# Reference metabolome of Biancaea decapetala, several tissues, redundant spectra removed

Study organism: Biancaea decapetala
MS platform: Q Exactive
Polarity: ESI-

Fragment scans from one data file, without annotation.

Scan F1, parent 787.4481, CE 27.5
59.0138 38
71.0138 33
83.0502 45
101.0244 31
111.0817 34
163.1131 37
197.1183 169
209.1182 999
210.1215 54
211.1336 33
227.1288 128
253.0927 126
291.1967 169
309.2070 418
310.2108 36

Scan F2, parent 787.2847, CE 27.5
96.9601 187
99.9258 112
116.9286 999
117.9287 57
171.1027 45
209.1182 210
253.0925 37
341.2330 132

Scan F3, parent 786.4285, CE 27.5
61.9883 999

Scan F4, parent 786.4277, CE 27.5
61.9883 999

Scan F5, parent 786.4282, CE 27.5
61.9883 999

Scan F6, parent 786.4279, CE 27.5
61.9883 999

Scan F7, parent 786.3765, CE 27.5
61.9883 999

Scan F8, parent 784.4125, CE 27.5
61.9883 999

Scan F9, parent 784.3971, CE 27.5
61.9883 999

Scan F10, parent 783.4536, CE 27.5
59.0138 67
61.9883 64
101.0245 34
183.1389 51
195.1390 40
209.1186 38
211.1338 999
212.1372 63
235.0822 49
253.0928 142
275.2018 53
277.2170 37
293.2122 659
294.2155 53
447.2244 95

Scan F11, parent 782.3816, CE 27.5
61.9883 999

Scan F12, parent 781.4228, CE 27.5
59.0138 31
61.9883 37
83.0502 37
88.9881 41
101.0244 32
163.1126 37
183.1390 55
209.1182 952
210.1213 68
211.1339 999
212.1374 60
227.1287 143
253.0930 58
445.2074 64
447.2235 102
639.3409 45

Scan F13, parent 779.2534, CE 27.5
125.0244 37
165.0921 186
209.0818 999
210.0852 65
371.1344 402
372.1378 36
407.1112 40

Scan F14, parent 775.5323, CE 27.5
61.9883 999

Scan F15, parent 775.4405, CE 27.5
60.9016 123
61.9883 999
78.9590 302
134.9188 106
194.1394 115
196.8947 227
266.2405 120
277.2182 195
387.0723 121
608.2442 125

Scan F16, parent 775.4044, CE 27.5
61.9883 457
70.9955 210
78.9590 297
96.9602 787
116.9286 270
152.9952 153
197.1184 155
209.1182 246
211.1342 999
253.0917 137
291.1960 187
293.2119 351
309.2087 663
433.2107 124
447.2232 139
479.4628 111
739.4255 224
775.3964 503

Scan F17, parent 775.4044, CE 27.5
61.9855 89
61.9883 585
78.9588 158
88.9877 96
96.9602 167
116.9289 261
186.2311 95
197.1183 131
209.1186 228
211.1336 999
253.0921 97
274.0417 89
291.1964 196
295.2285 111
309.2069 480
491.8125 110
545.2972 107
775.4073 469

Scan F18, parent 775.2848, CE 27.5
99.9258 109
116.9286 999
117.0194 33
117.9287 54

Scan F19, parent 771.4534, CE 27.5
59.0138 36
71.0138 43
78.9590 31
83.0503 43
163.1129 38
195.1388 57
209.1182 999
210.1215 67
223.1340 36
227.1288 138
253.0926 187
275.2017 70
293.2121 788
294.2152 87

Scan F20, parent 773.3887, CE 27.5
71.0138 56
78.9591 97
83.0500 50
96.9602 99
209.1183 999
210.1214 178
227.1286 240
253.0929 90
291.1967 515
292.2011 52
293.2118 59
294.2151 101
315.1956 128
445.2075 94
527.2891 56
719.4024 113
737.4093 64
773.3953 192

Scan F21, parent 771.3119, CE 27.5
61.9883 56
78.9591 44
79.9574 38
96.9601 999

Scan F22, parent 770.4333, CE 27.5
61.9883 999

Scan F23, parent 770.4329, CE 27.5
61.9883 999

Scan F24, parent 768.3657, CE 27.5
61.9883 999

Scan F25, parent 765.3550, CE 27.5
60.9931 167
87.0088 46
88.9881 999
89.0244 135

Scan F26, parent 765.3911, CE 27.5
209.1182 999
210.1216 66
227.1288 152
253.0926 40
445.2086 33

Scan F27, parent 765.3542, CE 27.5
60.9931 170
87.0087 32
88.9881 999
89.0245 118

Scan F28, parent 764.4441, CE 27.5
61.9883 999
80.9651 68

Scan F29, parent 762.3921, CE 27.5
61.9883 999
88.9881 65

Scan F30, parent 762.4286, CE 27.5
61.9883 999

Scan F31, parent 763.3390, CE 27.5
60.9931 178
88.9881 999
89.0245 40
209.1182 36

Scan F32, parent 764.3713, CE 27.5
61.9883 999

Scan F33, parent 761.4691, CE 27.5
209.1182 605
210.1215 37
227.1290 48
235.0823 73
253.0930 51
255.2329 999
256.2363 97

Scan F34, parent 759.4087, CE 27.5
61.9883 174
71.0138 107
78.9589 493
96.9697 86
152.9955 244
199.1343 101
209.1183 826
227.1287 608
235.0824 148
253.0924 143
253.2170 999
254.2201 99
277.2171 498
279.2321 107
445.2131 84
447.2138 115
463.2166 171
723.4274 304

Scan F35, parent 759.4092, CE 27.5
61.9883 595
78.9591 498
113.8612 137
126.1561 147
152.9954 187
211.1340 999
265.2718 140
289.1603 131
293.2117 796
373.3216 146
759.4136 802

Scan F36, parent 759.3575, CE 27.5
59.0138 36
61.9883 37
96.9603 35
125.0247 54
201.1132 218
209.1182 999
210.1214 77
227.1291 188
235.0823 55
253.0927 64
445.2074 190
463.2150 32
629.3171 67
637.3225 66
647.3292 47
673.3423 58
759.3569 400

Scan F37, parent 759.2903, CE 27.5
99.9258 109
116.9286 999
117.9287 58

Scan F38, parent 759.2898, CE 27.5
99.9258 116
116.9286 999
117.9287 54
171.1026 54

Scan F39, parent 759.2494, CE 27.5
125.0245 37
125.0609 33
165.0920 190
209.0818 999
210.0853 66
371.1344 160

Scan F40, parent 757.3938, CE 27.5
61.9884 999
78.9588 385
137.8444 165
207.1513 161
277.2191 170
387.8435 160
592.7247 207
757.3981 486

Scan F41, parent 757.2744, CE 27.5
99.9258 105
116.9286 999
117.9287 60

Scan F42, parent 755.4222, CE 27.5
59.0138 40
61.9883 60
71.0138 39
83.0502 42
96.9601 43
171.1027 140
197.1182 31
209.1182 999
210.1216 87
211.1339 448
227.1288 201
235.0816 36
251.1648 39
253.0929 106
291.1965 393
292.1992 41
309.2071 100
527.2874 39

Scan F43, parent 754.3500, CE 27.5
61.9883 999

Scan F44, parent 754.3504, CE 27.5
61.9883 999

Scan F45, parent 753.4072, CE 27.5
59.0138 40
61.9883 93
71.0138 37
83.0503 49
101.0244 35
163.1128 69
207.1025 41
209.1182 999
210.1216 75
225.1134 36
227.1288 103
245.1908 48
253.0929 96
289.1808 233
307.1914 219
753.4062 60

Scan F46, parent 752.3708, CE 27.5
61.9883 999

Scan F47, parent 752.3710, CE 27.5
61.9883 999

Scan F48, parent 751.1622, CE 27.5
133.0294 50
151.0037 33
285.0403 999
286.0437 87
461.0722 521
462.0755 65

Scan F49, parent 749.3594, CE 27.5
61.9883 57
72.9930 48
75.0087 999
209.1182 813
210.1216 67
227.1292 141
253.0925 51

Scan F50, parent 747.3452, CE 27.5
60.9930 171
88.9881 999
89.0244 63

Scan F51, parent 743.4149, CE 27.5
61.9881 239
78.9590 999
152.9957 450
171.1022 84
195.1393 125
196.8944 273
209.1183 112
211.1340 174
277.2171 136
281.2479 148
295.2274 258
311.2205 146
431.2184 88
447.2149 145
465.2287 89
562.3217 90
583.4725 89
729.9435 83

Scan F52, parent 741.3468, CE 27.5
209.1183 999
210.1216 83
227.1290 204
253.0925 40
445.2056 118
741.3473 328

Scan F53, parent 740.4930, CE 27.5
61.9883 999

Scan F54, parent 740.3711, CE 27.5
61.9883 999
209.1183 39
211.1339 77
212.1374 35
295.2276 33

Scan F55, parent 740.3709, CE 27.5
61.9883 999
209.1182 34
211.1339 148
212.1375 63
309.2071 45
310.2108 35

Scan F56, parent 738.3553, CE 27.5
61.9883 999

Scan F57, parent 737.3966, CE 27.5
61.9883 532
83.0502 37
163.1130 32
209.1182 999
210.1217 66
227.1288 150
253.0926 52
445.2068 31

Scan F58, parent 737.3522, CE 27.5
61.9883 999
80.9651 36
116.9286 51
209.1181 127
223.1336 39
291.1976 33
737.3448 64

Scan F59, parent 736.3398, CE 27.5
61.9883 999

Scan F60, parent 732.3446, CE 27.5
61.9883 999
